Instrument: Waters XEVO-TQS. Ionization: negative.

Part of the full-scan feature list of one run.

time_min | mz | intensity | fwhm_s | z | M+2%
7.82 | 255.925 | 7.4e7 | 8 | - | -
7.82 | 255.797 | 7.3e7 | 8 | - | -
7.82 | 255.861 | 7.2e7 | 8 | - | -
7.82 | 257.398 | 1.5e7 | 10 | - | -
7.82 | 323.030 | 1.1e7 | 6 | - | -
7.82 | 230.632 | 1.1e7 | 61 | - | -
7.82 | 322.966 | 1.0e7 | 8 | - | -
7.99 | 281.154 | 3.5e7 | 8 | - | -
7.99 | 281.090 | 3.3e7 | 12 | - | -
7.99 | 281.218 | 3.2e7 | 6 | - | -
7.99 | 281.026 | 3.1e7 | 8 | - | -
7.99 | 280.898 | 2.9e7 | 8 | - | -
7.99 | 281.282 | 2.9e7 | 6 | - | -
7.99 | 280.962 | 2.9e7 | 8 | - | -
7.99 | 281.346 | 2.7e7 | 6 | - | -
7.99 | 280.834 | 2.6e7 | 12 | - | -
7.99 | 281.410 | 2.5e7 | 6 | - | -
7.99 | 281.474 | 2.5e7 | 6 | - | -
7.99 | 280.770 | 2.4e7 | 8 | - | -
7.99 | 281.538 | 2.3e7 | 6 | - | -
7.99 | 280.706 | 1.5e7 | 8 | - | -
8.05 | 181.261 | 1.2e7 | 75 | - | -
8.09 | 403.193 | 2.8e7 | 8 | - | -
8.09 | 403.128 | 2.7e7 | 8 | - | -
8.09 | 403.257 | 2.5e7 | 8 | - | -
8.09 | 402.936 | 2.4e7 | 10 | - | -
8.09 | 403.449 | 2.3e7 | 14 | - | -
8.09 | 403.064 | 2.3e7 | 10 | - | -
8.09 | 403.000 | 2.2e7 | 10 | - | -
8.09 | 402.872 | 2.1e7 | 10 | - | -
8.09 | 403.385 | 2.0e7 | 12 | - | -
8.09 | 403.321 | 1.9e7 | 20 | - | -
8.09 | 403.513 | 1.9e7 | 10 | - | -
8.16 | 178.892 | 6.2e7 | 92 | - | -
8.16 | 178.444 | 4.8e7 | 94 | - | -
8.16 | 181.133 | 2.6e7 | 82 | - | -
8.19 | 179.084 | 5.3e7 | 90 | - | -
8.19 | 180.813 | 3.3e7 | 86 | - | -
8.19 | 180.749 | 3.1e7 | 96 | - | -
8.19 | 181.197 | 1.9e7 | 51 | - | -
8.22 | 178.764 | 6.3e7 | 82 | - | -
8.22 | 178.828 | 6.2e7 | 77 | - | -
8.22 | 178.700 | 6.1e7 | 80 | - | -
8.22 | 178.508 | 5.7e7 | 94 | - | -
8.22 | 178.380 | 4.6e7 | 80 | - | -
8.22 | 179.148 | 4.3e7 | 77 | - | -
8.22 | 179.212 | 3.6e7 | 75 | - | -
8.22 | 180.941 | 3.1e7 | 88 | - | -
8.22 | 180.557 | 3.0e7 | 88 | - | -
8.22 | 181.069 | 2.9e7 | 92 | - | -
8.22 | 180.493 | 2.8e7 | 88 | - | -
8.22 | 178.316 | 2.8e7 | 71 | - | -
8.22 | 180.429 | 2.6e7 | 80 | - | -
8.22 | 180.365 | 2.1e7 | 86 | - | -
8.22 | 179.276 | 1.8e7 | 90 | - | -
8.22 | 247.537 | 1.6e7 | 71 | - | -
8.26 | 178.636 | 6.2e7 | 80 | - | -
8.26 | 178.956 | 5.7e7 | 80 | - | -
8.26 | 178.572 | 5.6e7 | 90 | - | -
8.26 | 179.020 | 5.5e7 | 82 | - | -
8.26 | 180.685 | 3.6e7 | 77 | - | -
8.26 | 180.877 | 3.0e7 | 90 | - | -
8.26 | 181.005 | 2.9e7 | 94 | - | -
8.29 | 180.621 | 3.2e7 | 90 | - | -
8.36 | 247.601 | 1.6e7 | 86 | - | -
8.36 | 180.301 | 1.1e7 | 84 | - | -
8.39 | 247.473 | 1.4e7 | 77 | - | -
8.39 | 159.553 | 1.1e7 | 90 | - | -
8.43 | 283.267 | 1.3e8 | 10 | - | -
8.43 | 283.331 | 1.3e8 | 10 | - | -
8.43 | 283.395 | 1.3e8 | 14 | - | -
8.43 | 283.459 | 1.3e8 | 8 | - | -
8.43 | 283.523 | 1.3e8 | 6 | - | -
8.43 | 283.587 | 1.3e8 | 6 | - | -
8.43 | 283.203 | 1.3e8 | 10 | - | -
8.43 | 283.139 | 1.3e8 | 10 | - | -
8.43 | 283.075 | 1.3e8 | 10 | - | -
8.43 | 282.947 | 1.3e8 | 10 | - | -
8.43 | 282.883 | 1.3e8 | 10 | - | -
8.43 | 282.819 | 1.3e8 | 6 | - | -
8.43 | 283.011 | 1.3e8 | 10 | - | -
8.43 | 282.755 | 1.3e8 | 6 | - | -
8.43 | 155.903 | 4.1e7 | 102 | - | -
8.43 | 156.031 | 3.6e7 | 104 | - | -
8.43 | 155.454 | 3.2e7 | 102 | - | -
8.43 | 255.733 | 3.2e7 | 31 | - | -
8.43 | 157.824 | 3.1e7 | 106 | - | -
8.43 | 255.797 | 2.9e7 | 24 | - | -
8.43 | 133.169 | 2.4e7 | 18 | - | -
8.43 | 155.326 | 2.1e7 | 106 | - | -
8.43 | 253.876 | 1.9e7 | 39 | - | -
8.43 | 253.748 | 1.9e7 | 33 | - | -
8.43 | 224.933 | 1.8e7 | 75 | - | -
8.43 | 224.869 | 1.8e7 | 88 | - | -
8.43 | 224.677 | 1.8e7 | 71 | - | -
8.43 | 253.684 | 1.8e7 | 37 | - | -
8.43 | 253.812 | 1.7e7 | 43 | - | -
8.43 | 137.011 | 1.7e7 | 33 | - | -
8.43 | 253.492 | 1.6e7 | 37 | - | -
8.43 | 156.223 | 1.6e7 | 92 | - | -
